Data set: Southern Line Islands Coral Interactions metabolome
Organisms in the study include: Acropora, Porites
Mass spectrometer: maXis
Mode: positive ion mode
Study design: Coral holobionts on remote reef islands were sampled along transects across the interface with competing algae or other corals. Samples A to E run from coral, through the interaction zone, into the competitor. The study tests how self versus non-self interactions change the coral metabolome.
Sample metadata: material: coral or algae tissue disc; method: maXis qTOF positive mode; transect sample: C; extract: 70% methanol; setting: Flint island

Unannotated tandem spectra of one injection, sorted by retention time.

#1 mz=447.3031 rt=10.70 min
153.016 (30)
158.962 (39)
173.021 (28)
174.015 (28)
175.955 (28)
177.074 (30)
215.125 (30)
219.143 (28)
227.024 (31)
235.171 (28)
277.136 (53)
283.152 (35)
335.193 (33)
379.279 (45)
388.313 (28)
389.192 (28)
389.300 (56)
399.236 (28)
429.323 (30)
445.245 (43)
445.328 (100)
445.368 (99)

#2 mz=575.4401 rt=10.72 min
127.078 (90)
149.136 (38)
156.136 (38)
165.172 (46)
179.110 (42)
180.098 (43)
225.195 (37)
226.953 (100)
289.186 (40)
295.162 (38)
301.097 (37)
352.183 (54)
371.164 (58)
463.300 (65)
464.301 (67)
464.348 (41)
487.415 (54)
517.425 (50)
572.379 (50)
572.463 (66)
573.440 (37)
573.493 (69)

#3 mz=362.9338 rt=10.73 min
90.979 (13)
158.965 (100)
159.975 (13)
164.993 (15)
165.054 (19)
215.140 (15)
222.123 (13)
226.952 (24)
234.122 (25)
237.147 (16)
250.116 (20)
253.083 (15)
259.169 (21)
262.188 (14)
301.145 (16)
317.094 (17)
323.144 (13)
331.193 (13)
346.211 (13)
361.158 (25)
361.231 (40)
361.272 (66)

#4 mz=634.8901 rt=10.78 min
114.094 (8)
139.079 (8)
179.073 (8)
226.951 (100)
227.092 (8)
262.116 (10)
263.103 (11)
297.034 (9)
309.259 (8)
337.131 (9)
362.920 (12)
396.722 (11)
429.387 (8)
430.926 (10)
487.413 (8)
559.517 (8)
567.455 (9)
575.422 (16)
576.423 (10)
579.326 (8)
597.264 (9)
632.486 (12)

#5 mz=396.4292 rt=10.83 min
69.067 (6)
95.050 (7)
95.083 (6)
109.106 (8)
118.146 (6)
123.048 (7)
137.056 (6)
144.137 (7)
154.159 (11)
156.104 (6)
156.146 (6)
158.154 (16)
159.160 (6)
172.170 (100)
172.199 (8)
173.173 (23)
182.189 (7)
201.208 (6)
296.229 (6)
308.328 (5)
357.148 (7)
379.419 (6)

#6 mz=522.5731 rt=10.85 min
111.119 (56)
151.033 (52)
180.068 (52)
183.082 (51)
212.172 (49)
226.253 (52)
247.134 (52)
269.302 (52)
270.319 (54)
282.313 (61)
284.294 (100)
284.324 (61)
285.302 (63)
309.274 (56)
310.128 (52)
392.287 (49)
489.428 (65)
497.226 (76)
519.038 (63)
519.818 (58)
520.317 (52)
520.363 (66)

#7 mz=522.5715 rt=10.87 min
84.041 (65)
110.101 (56)
114.109 (61)
135.117 (54)
176.100 (46)
177.086 (52)
219.148 (52)
225.069 (47)
226.247 (46)
254.278 (69)
256.134 (49)
282.315 (59)
286.282 (47)
342.184 (47)
363.241 (47)
367.356 (46)
382.194 (51)
407.248 (59)
446.118 (47)
449.314 (56)
491.384 (49)
520.598 (100)

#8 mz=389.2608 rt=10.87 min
121.029 (45)
124.092 (45)
147.084 (21)
149.024 (96)
149.094 (19)
176.102 (41)
177.089 (46)
229.063 (38)
238.245 (31)
260.138 (21)
280.754 (41)
293.222 (49)
303.227 (41)
331.148 (40)
333.276 (40)
334.190 (22)
369.194 (22)
372.171 (37)
382.805 (40)
386.360 (48)
387.222 (100)
387.258 (40)

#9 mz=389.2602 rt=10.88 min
131.007 (52)
135.091 (55)
139.078 (66)
147.113 (48)
166.087 (46)
178.984 (78)
187.034 (60)
191.178 (51)
221.111 (40)
227.163 (48)
236.162 (40)
246.263 (45)
261.104 (44)
283.146 (40)
295.238 (52)
320.192 (39)
332.209 (79)
333.204 (45)
341.196 (46)
373.103 (44)
387.231 (100)
387.302 (51)

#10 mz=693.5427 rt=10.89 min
113.061 (60)
123.038 (51)
275.165 (48)
293.248 (61)
309.282 (47)
333.273 (61)
335.248 (52)
404.276 (54)
438.789 (62)
444.360 (65)
475.307 (54)
480.550 (47)
494.551 (92)
526.753 (47)
556.459 (58)
560.391 (48)
607.353 (46)
677.885 (56)
690.484 (54)
690.529 (47)
690.585 (100)
691.452 (84)

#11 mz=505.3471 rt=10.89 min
80.898 (31)
109.128 (27)
121.101 (31)
123.045 (27)
125.096 (28)
163.069 (31)
191.142 (29)
207.145 (28)
231.106 (33)
243.296 (28)
265.142 (26)
284.303 (30)
295.190 (27)
332.212 (29)
363.171 (27)
396.451 (28)
415.388 (28)
448.401 (27)
502.377 (72)
503.266 (59)
503.316 (100)
503.402 (39)

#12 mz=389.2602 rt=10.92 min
111.076 (56)
183.162 (39)
188.976 (44)
189.884 (39)
195.100 (38)
196.897 (44)
199.093 (37)
209.158 (43)
217.111 (40)
251.088 (39)
261.117 (54)
277.183 (37)
302.142 (49)
329.258 (47)
332.186 (55)
333.182 (48)
345.223 (39)
357.083 (39)
362.383 (42)
376.691 (42)
386.888 (40)
387.226 (100)

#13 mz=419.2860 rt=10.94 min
97.025 (61)
123.045 (66)
137.093 (62)
149.133 (56)
158.964 (59)
190.969 (56)
191.063 (59)
199.099 (99)
236.187 (61)
263.165 (69)
278.172 (80)
339.347 (70)
359.217 (85)
360.151 (61)
361.270 (65)
399.163 (58)
401.302 (100)
415.957 (70)
416.416 (58)
417.151 (62)
417.251 (99)
417.360 (62)

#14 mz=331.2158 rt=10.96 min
109.101 (100)
120.072 (65)
127.105 (90)
195.136 (69)
205.117 (67)
213.117 (61)
217.043 (86)
224.143 (27)
230.109 (57)
240.263 (71)
255.122 (100)
273.152 (59)
296.252 (51)
304.173 (82)
329.202 (84)
329.408 (27)

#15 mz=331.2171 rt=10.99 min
109.103 (83)
119.091 (90)
124.923 (100)
149.014 (62)
151.866 (83)
176.147 (75)
179.062 (65)
231.086 (67)
235.097 (92)
239.201 (92)
255.036 (92)
258.894 (81)
265.108 (71)
273.113 (81)
273.140 (56)
275.137 (83)

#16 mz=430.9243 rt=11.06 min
90.979 (50)
121.102 (40)
123.055 (40)
158.964 (100)
171.117 (40)
193.086 (39)
196.100 (42)
210.096 (46)
221.151 (42)
226.950 (89)
279.196 (39)
295.206 (44)
313.185 (40)
329.745 (39)
361.169 (38)
361.275 (45)
373.286 (40)
374.271 (41)
386.232 (39)
389.238 (39)
428.318 (62)
429.326 (88)

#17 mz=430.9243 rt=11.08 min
90.979 (25)
134.097 (22)
153.053 (26)
158.965 (100)
208.141 (26)
219.104 (23)
219.172 (24)
226.950 (62)
230.080 (22)
231.092 (24)
289.140 (23)
291.120 (23)
317.181 (23)
319.216 (26)
329.199 (21)
336.268 (24)
363.237 (23)
372.294 (22)
411.255 (25)
429.222 (22)
429.260 (41)
429.300 (30)

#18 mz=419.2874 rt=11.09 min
111.045 (61)
115.072 (55)
123.041 (55)
165.092 (55)
183.069 (57)
223.091 (61)
237.122 (62)
289.231 (60)
293.134 (96)
295.124 (71)
305.133 (57)
305.209 (57)
317.245 (67)
354.700 (58)
361.236 (58)
362.289 (60)
371.258 (100)
401.296 (57)
417.214 (58)
417.251 (90)
417.287 (99)
417.297 (87)

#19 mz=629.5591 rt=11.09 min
133.078 (37)
137.063 (43)
226.954 (83)
249.074 (33)
307.146 (35)
319.237 (32)
411.186 (31)
413.377 (35)
433.281 (34)
486.228 (31)
492.343 (34)
503.467 (34)
533.860 (32)
565.385 (51)
569.498 (32)
571.501 (42)
611.520 (58)
619.468 (45)
626.945 (36)
627.405 (34)
627.446 (56)
627.524 (100)

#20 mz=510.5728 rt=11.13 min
109.099 (17)
139.074 (7)
163.154 (13)
165.089 (8)
175.063 (8)
175.165 (7)
197.085 (9)
238.054 (8)
240.100 (8)
254.288 (11)
266.808 (9)
270.311 (11)
272.748 (8)
282.318 (17)
287.325 (8)
309.196 (8)
319.250 (8)
477.771 (8)
492.543 (8)
507.325 (11)
508.331 (20)
508.579 (100)

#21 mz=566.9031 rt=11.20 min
97.106 (9)
147.822 (9)
151.146 (9)
158.963 (20)
180.108 (9)
226.951 (100)
227.253 (8)
227.953 (9)
239.121 (8)
242.277 (9)
285.302 (9)
334.234 (9)
362.922 (9)
429.260 (9)
433.248 (10)
437.193 (9)
499.393 (12)
520.591 (11)
563.371 (19)
563.442 (9)
564.376 (21)
565.376 (14)

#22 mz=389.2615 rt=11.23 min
78.971 (48)
105.075 (52)
188.992 (42)
207.141 (51)
226.942 (40)
241.850 (42)
263.168 (51)
273.104 (38)
273.131 (37)
275.127 (38)
275.170 (42)
289.144 (41)
301.214 (39)
320.223 (38)
321.149 (50)
329.196 (38)
331.106 (39)
331.208 (38)
335.163 (42)
345.162 (51)
352.776 (45)
387.234 (100)

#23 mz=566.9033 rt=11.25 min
158.963 (32)
181.087 (7)
197.085 (8)
226.950 (100)
282.133 (7)
282.313 (13)
284.295 (7)
317.160 (7)
323.150 (8)
341.275 (7)
376.248 (8)
379.262 (7)
490.489 (7)
491.111 (7)
491.336 (8)
495.346 (11)
544.034 (7)
563.370 (14)
563.853 (7)
564.379 (9)
565.359 (16)
565.386 (11)

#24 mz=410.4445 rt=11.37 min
68.897 (11)
99.099 (13)
112.107 (13)
118.131 (11)
137.058 (11)
158.155 (100)
159.161 (22)
165.090 (13)
168.178 (11)
173.172 (13)
179.102 (14)
186.189 (22)
235.088 (13)
247.209 (12)
268.297 (12)
273.150 (13)
277.145 (11)
279.196 (10)
311.258 (11)
320.216 (11)
321.174 (11)
351.227 (10)

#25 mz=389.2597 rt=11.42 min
123.039 (88)
146.981 (68)
149.019 (63)
184.107 (72)
191.074 (95)
205.117 (70)
207.132 (74)
215.122 (100)
223.090 (67)
231.858 (74)
233.136 (89)
277.174 (63)
280.198 (68)
295.188 (70)
303.228 (70)
317.163 (75)
332.225 (95)
342.188 (70)
349.215 (75)
369.171 (74)
371.231 (81)
387.241 (70)

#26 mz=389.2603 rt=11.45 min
111.003 (69)
135.117 (57)
189.052 (61)
218.098 (61)
221.079 (61)
235.100 (69)
261.143 (58)
280.071 (58)
287.140 (61)
289.138 (82)
289.174 (64)
313.273 (60)
315.146 (63)
315.188 (100)
329.171 (67)
331.275 (58)
333.164 (67)
349.323 (64)
373.189 (61)
373.247 (58)
387.209 (92)
387.240 (64)

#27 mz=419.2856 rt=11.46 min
91.059 (39)
134.113 (44)
155.073 (37)
159.042 (36)
191.109 (37)
216.924 (37)
217.078 (35)
229.118 (36)
259.035 (35)
289.211 (47)
291.229 (96)
303.220 (41)
307.149 (39)
353.150 (37)
357.246 (36)
357.303 (37)
371.240 (66)
372.252 (36)
402.300 (41)
417.240 (51)
417.271 (100)
417.296 (91)

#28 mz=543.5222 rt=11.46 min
78.886 (37)
113.059 (29)
135.005 (28)
147.121 (30)
200.953 (34)
226.963 (28)
239.140 (32)
293.076 (28)
337.258 (29)
345.228 (28)
361.267 (45)
403.298 (26)
409.191 (26)
427.233 (26)
451.401 (26)
478.230 (26)
485.407 (40)
500.511 (26)
541.318 (39)
541.359 (37)
541.424 (43)
541.499 (100)

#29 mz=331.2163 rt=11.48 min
145.069 (67)
151.036 (57)
167.142 (52)
177.085 (53)
202.090 (9)
203.110 (100)
204.141 (60)
210.125 (64)
210.904 (45)
214.122 (83)
219.134 (43)
248.114 (71)
252.757 (72)
259.147 (41)
262.026 (69)
265.102 (78)
270.283 (83)
273.140 (38)
275.154 (55)
301.155 (41)
315.182 (52)
329.203 (48)

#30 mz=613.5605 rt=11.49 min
111.064 (23)
113.060 (20)
122.093 (22)
149.046 (22)
226.945 (26)
235.088 (26)
237.116 (24)
254.284 (21)
273.073 (24)
301.172 (21)
355.069 (33)
417.198 (21)
439.264 (22)
481.251 (21)
501.460 (23)
517.385 (34)
557.470 (23)
610.486 (29)
610.668 (23)
611.369 (28)
611.404 (30)
611.537 (100)

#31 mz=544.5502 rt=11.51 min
85.935 (44)
135.002 (100)
150.105 (55)
192.806 (50)
221.113 (43)
259.030 (48)
291.231 (45)
291.267 (44)
337.145 (47)
355.196 (43)
371.225 (43)
406.299 (42)
431.280 (43)
432.297 (46)
443.199 (42)
443.350 (51)
485.389 (42)
487.371 (42)
488.417 (50)
527.445 (42)
541.852 (44)
542.387 (54)

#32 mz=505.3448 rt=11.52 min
133.090 (11)
135.003 (11)
169.067 (13)
193.061 (13)
193.080 (15)
239.100 (12)
247.135 (11)
255.963 (10)
268.301 (11)
270.316 (16)
277.178 (15)
289.148 (10)
367.209 (11)
414.273 (11)
415.392 (12)
447.305 (12)
458.279 (20)
465.757 (11)
477.526 (11)
503.307 (30)
503.322 (27)
505.338 (100)

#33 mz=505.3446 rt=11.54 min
124.044 (21)
128.045 (21)
158.962 (27)
213.043 (21)
245.120 (25)
256.302 (37)
263.171 (23)
270.313 (31)
293.179 (24)
359.157 (24)
371.151 (21)
371.172 (26)
373.125 (22)
379.166 (25)
393.260 (21)
405.264 (21)
427.016 (23)
457.273 (21)
470.777 (25)
485.376 (22)
503.320 (100)
503.407 (33)

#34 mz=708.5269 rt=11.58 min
202.097 (13)
226.949 (20)
277.183 (13)
289.098 (13)
304.153 (21)
322.158 (17)
375.208 (15)
381.189 (13)
495.269 (19)
496.301 (14)
551.328 (60)
552.330 (31)
569.474 (14)
607.390 (79)
608.388 (48)
663.453 (100)
664.451 (57)
665.453 (17)
704.505 (45)
705.395 (21)
705.523 (35)
706.517 (14)

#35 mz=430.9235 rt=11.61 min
137.060 (20)
158.964 (100)
159.966 (19)
165.086 (24)
165.122 (23)
181.078 (27)
205.091 (26)
219.101 (19)
223.111 (19)
226.954 (35)
249.108 (19)
279.152 (20)
295.116 (22)
320.240 (23)
331.185 (20)
361.225 (21)
361.282 (20)
375.248 (30)
375.291 (19)
389.241 (21)
429.235 (24)
429.317 (20)

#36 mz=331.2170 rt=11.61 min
91.055 (43)
91.862 (11)
121.959 (100)
160.977 (77)
219.057 (41)
232.131 (59)
252.765 (57)
263.134 (66)
268.045 (14)
275.173 (91)
316.302 (91)
329.177 (61)

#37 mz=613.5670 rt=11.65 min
115.034 (25)
123.040 (20)
135.122 (19)
138.088 (21)
179.148 (19)
215.146 (20)
226.957 (21)
278.110 (25)
282.315 (26)
385.212 (20)
403.287 (21)
448.320 (20)
457.256 (25)
474.239 (20)
501.247 (21)
543.500 (20)
544.509 (19)
545.508 (22)
590.413 (19)
610.373 (31)
611.369 (28)
611.540 (100)

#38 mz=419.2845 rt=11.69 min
153.055 (47)
165.097 (46)
172.124 (60)
176.076 (49)
179.107 (54)
235.095 (55)
235.128 (100)
251.061 (51)
273.085 (49)
293.134 (76)
294.151 (51)
321.146 (47)
322.239 (53)
329.204 (46)
335.211 (47)
349.208 (49)
351.309 (46)
359.182 (59)
360.758 (46)
401.311 (51)
417.250 (46)
417.335 (60)

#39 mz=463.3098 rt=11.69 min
111.004 (29)
111.043 (31)
123.944 (28)
137.053 (30)
155.019 (26)
177.063 (27)
198.053 (31)
203.780 (32)
222.114 (29)
250.153 (28)
276.026 (36)
337.174 (32)
337.229 (28)
337.854 (27)
371.244 (28)
373.244 (30)
383.242 (31)
407.330 (29)
435.730 (34)
460.341 (27)
461.276 (100)
461.334 (62)

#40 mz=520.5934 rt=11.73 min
105.048 (62)
116.054 (48)
117.094 (56)
148.051 (50)
158.966 (57)
234.121 (61)
236.139 (56)
242.927 (54)
251.167 (52)
268.300 (58)
289.244 (48)
319.123 (62)
335.155 (49)
417.266 (61)
431.406 (48)
451.250 (53)
452.257 (72)
459.352 (49)
494.380 (55)
501.472 (50)
518.377 (100)
518.452 (67)

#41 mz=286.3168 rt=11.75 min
113.059 (16)
119.010 (61)
120.079 (33)
136.076 (55)
150.098 (61)
162.989 (57)
175.187 (13)
186.054 (100)
210.127 (18)
224.150 (36)
226.124 (43)
240.227 (50)
284.333 (43)

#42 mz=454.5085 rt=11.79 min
123.044 (27)
132.995 (17)
138.062 (15)
140.034 (15)
140.147 (17)
151.155 (15)
175.027 (16)
185.918 (16)
212.242 (17)
226.253 (100)
228.257 (25)
230.247 (44)
231.251 (17)
254.286 (88)
255.292 (20)
258.280 (48)
332.926 (17)
391.237 (16)
436.485 (39)
437.488 (39)
451.249 (16)
452.203 (16)

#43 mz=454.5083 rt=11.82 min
123.117 (32)
123.147 (19)
167.067 (16)
193.091 (20)
199.058 (15)
202.214 (16)
217.133 (15)
223.091 (17)
226.253 (75)
227.254 (15)
230.249 (22)
235.098 (16)
254.286 (69)
255.284 (26)
258.276 (44)
259.087 (16)
373.141 (18)
391.362 (17)
397.190 (16)
397.798 (16)
436.488 (100)
437.487 (29)

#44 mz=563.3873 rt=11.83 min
158.964 (57)
221.110 (13)
226.952 (100)
226.987 (15)
284.290 (19)
294.930 (16)
333.206 (13)
403.315 (13)
405.188 (13)
419.229 (16)
430.903 (13)
445.678 (13)
493.236 (13)
498.435 (13)
516.326 (13)
521.472 (15)
543.451 (14)
560.365 (21)
561.342 (46)
561.426 (19)
561.491 (19)
563.380 (81)

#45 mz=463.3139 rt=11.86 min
123.041 (69)
175.035 (58)
181.087 (58)
199.089 (51)
242.296 (54)
248.165 (53)
279.130 (48)
295.100 (51)
331.132 (49)
331.295 (51)
334.159 (47)
349.160 (46)
349.242 (55)
389.271 (48)
393.199 (55)
399.288 (59)
399.364 (56)
407.266 (55)
417.300 (47)
461.262 (100)
461.301 (84)
461.328 (63)

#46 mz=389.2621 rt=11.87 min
109.066 (32)
109.100 (29)
125.054 (34)
178.995 (40)
189.011 (28)
189.053 (29)
189.088 (43)
193.050 (29)
219.064 (31)
233.119 (31)
262.159 (31)
277.119 (31)
287.161 (34)
303.167 (38)
306.742 (33)
318.169 (34)
329.197 (29)
330.314 (34)
333.185 (31)
359.229 (34)
387.232 (100)
387.264 (92)

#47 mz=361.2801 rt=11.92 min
90.986 (29)
127.069 (21)
137.095 (22)
158.964 (100)
178.983 (21)
179.123 (25)
180.982 (23)
193.090 (24)
205.034 (22)
205.124 (18)
226.952 (36)
255.189 (19)
261.120 (23)
263.189 (19)
275.121 (19)
279.192 (22)
293.170 (22)
295.157 (19)
305.142 (23)
327.204 (24)
359.177 (21)
359.215 (21)

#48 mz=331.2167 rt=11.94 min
97.027 (61)
121.088 (76)
123.085 (98)
179.070 (88)
193.090 (78)
208.089 (82)
221.073 (61)
241.292 (90)
263.125 (61)
268.263 (100)
272.120 (51)
273.135 (86)
276.154 (39)
329.206 (84)

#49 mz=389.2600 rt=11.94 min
104.913 (60)
111.087 (95)
210.003 (59)
219.098 (60)
221.079 (52)
223.099 (67)
233.078 (59)
241.159 (64)
249.105 (56)
251.119 (100)
257.077 (57)
273.152 (59)
283.153 (53)
287.152 (57)
288.781 (52)
289.281 (63)
291.173 (69)
293.126 (51)
293.174 (55)
322.176 (53)
346.126 (64)
387.237 (91)

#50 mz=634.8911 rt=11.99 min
158.965 (24)
175.034 (6)
226.951 (100)
227.944 (8)
233.179 (6)
247.161 (6)
264.159 (6)
294.954 (7)
305.188 (6)
351.203 (6)
361.093 (6)
362.924 (20)
451.282 (6)
461.251 (6)
491.419 (6)
563.391 (7)
563.578 (6)
575.337 (6)
631.377 (7)
631.561 (7)
633.309 (6)
633.370 (7)

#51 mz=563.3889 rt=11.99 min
90.973 (9)
123.041 (8)
136.083 (9)
158.965 (62)
178.091 (10)
206.136 (9)
209.074 (9)
226.952 (100)
239.121 (10)
251.119 (10)
264.221 (9)
281.094 (12)
282.317 (14)
284.296 (13)
311.183 (10)
348.300 (10)
405.342 (17)
516.347 (10)
561.326 (20)
561.359 (26)
561.581 (9)
561.846 (9)

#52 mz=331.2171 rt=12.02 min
135.117 (31)
191.176 (11)
215.110 (33)
221.077 (56)
222.105 (20)
253.774 (41)
255.155 (17)
265.073 (53)
267.017 (27)
273.140 (49)
304.230 (29)
313.136 (23)
317.997 (33)
329.198 (100)

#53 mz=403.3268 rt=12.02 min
123.081 (62)
134.028 (76)
166.099 (67)
177.092 (100)
197.119 (76)
237.153 (76)
249.188 (65)
250.147 (63)
251.124 (79)
275.157 (68)
304.108 (59)
305.126 (81)
313.195 (95)
317.221 (59)
331.201 (78)
333.269 (73)
339.154 (76)
342.243 (59)
345.236 (62)
356.224 (60)
401.227 (59)
401.261 (98)

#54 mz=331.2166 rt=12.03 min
92.056 (63)
99.885 (67)
100.934 (60)
119.084 (60)
135.078 (33)
142.052 (61)
158.091 (61)
195.103 (86)
217.117 (11)
240.276 (65)
263.125 (79)
271.146 (79)
273.162 (47)
277.124 (84)
313.166 (67)
315.156 (46)
321.791 (44)
329.196 (53)
329.299 (100)

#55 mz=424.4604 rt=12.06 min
95.086 (13)
97.106 (12)
120.992 (12)
154.161 (12)
158.966 (13)
172.169 (100)
173.175 (18)
175.110 (12)
177.088 (13)
182.190 (13)
186.185 (12)
200.201 (32)
202.205 (13)
225.107 (15)
228.233 (20)
237.152 (12)
245.228 (12)
251.129 (16)
253.139 (15)
256.264 (24)
262.160 (13)
357.166 (12)

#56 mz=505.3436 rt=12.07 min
193.095 (41)
232.073 (39)
255.157 (45)
270.315 (45)
275.159 (62)
291.173 (54)
301.067 (45)
333.233 (41)
371.152 (46)
393.236 (42)
401.289 (40)
417.277 (43)
437.240 (53)
439.307 (41)
443.354 (48)
445.367 (44)
446.293 (40)
461.186 (46)
469.282 (45)
503.304 (68)
503.369 (100)
503.546 (46)

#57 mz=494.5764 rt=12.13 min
111.121 (25)
158.966 (86)
167.070 (32)
193.082 (27)
207.097 (33)
215.025 (25)
226.952 (47)
241.107 (27)
244.269 (44)
247.137 (28)
254.286 (75)
270.320 (25)
271.321 (37)
272.288 (30)
282.317 (100)
286.311 (46)
293.134 (27)
381.272 (30)
396.235 (28)
478.525 (38)
488.741 (25)
492.413 (38)

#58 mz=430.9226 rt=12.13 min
82.881 (34)
156.993 (32)
158.964 (100)
161.026 (31)
171.102 (32)
190.044 (32)
199.146 (29)
205.117 (31)
226.953 (73)
233.109 (35)
249.143 (38)
251.123 (32)
285.110 (30)
327.155 (34)
335.223 (37)
345.243 (33)
373.228 (35)
375.213 (40)
412.206 (32)
421.472 (30)
429.258 (50)
429.335 (42)

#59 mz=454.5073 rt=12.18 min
113.100 (5)
123.112 (4)
144.133 (4)
156.956 (4)
167.147 (5)
212.236 (5)
223.073 (5)
228.234 (6)
230.241 (5)
240.261 (4)
254.290 (5)
256.267 (9)
258.278 (5)
269.139 (5)
371.159 (5)
394.194 (5)
411.353 (5)
412.314 (4)
436.485 (5)
451.261 (6)
452.259 (7)
452.486 (100)

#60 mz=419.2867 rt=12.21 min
107.012 (51)
119.087 (60)
133.103 (52)
161.990 (52)
179.102 (51)
191.149 (60)
237.107 (56)
237.196 (59)
263.155 (49)
276.231 (54)
277.137 (57)
289.222 (54)
299.203 (53)
305.203 (49)
317.242 (54)
349.194 (51)
351.175 (49)
357.205 (88)
361.234 (62)
417.238 (100)
417.271 (90)
417.335 (51)

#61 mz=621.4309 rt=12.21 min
113.057 (46)
158.962 (45)
216.925 (59)
226.951 (71)
231.105 (48)
238.113 (45)
276.201 (45)
283.111 (77)
291.232 (45)
298.175 (51)
307.073 (47)
337.199 (47)
347.262 (47)
363.235 (56)
374.344 (48)
418.357 (49)
487.394 (47)
545.782 (58)
554.601 (53)
619.404 (100)
619.500 (58)
619.904 (58)

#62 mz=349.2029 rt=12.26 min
123.043 (100)
133.087 (63)
148.046 (78)
155.100 (72)
179.067 (76)
201.129 (54)
204.018 (65)
215.034 (96)
221.144 (63)
249.146 (70)
252.133 (59)
259.163 (83)
287.156 (72)
290.176 (80)
292.160 (74)
293.137 (87)
305.174 (78)
330.258 (98)
331.137 (83)
331.188 (72)
347.142 (78)
347.218 (87)

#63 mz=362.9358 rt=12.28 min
90.993 (18)
153.053 (19)
158.966 (100)
163.076 (20)
209.076 (18)
226.952 (29)
234.119 (19)
243.189 (20)
249.188 (20)
265.129 (18)
275.164 (20)
275.191 (20)
277.126 (22)
303.155 (40)
305.129 (23)
306.160 (19)
360.267 (24)
361.096 (20)
361.129 (20)
361.224 (80)
361.268 (70)
361.337 (20)
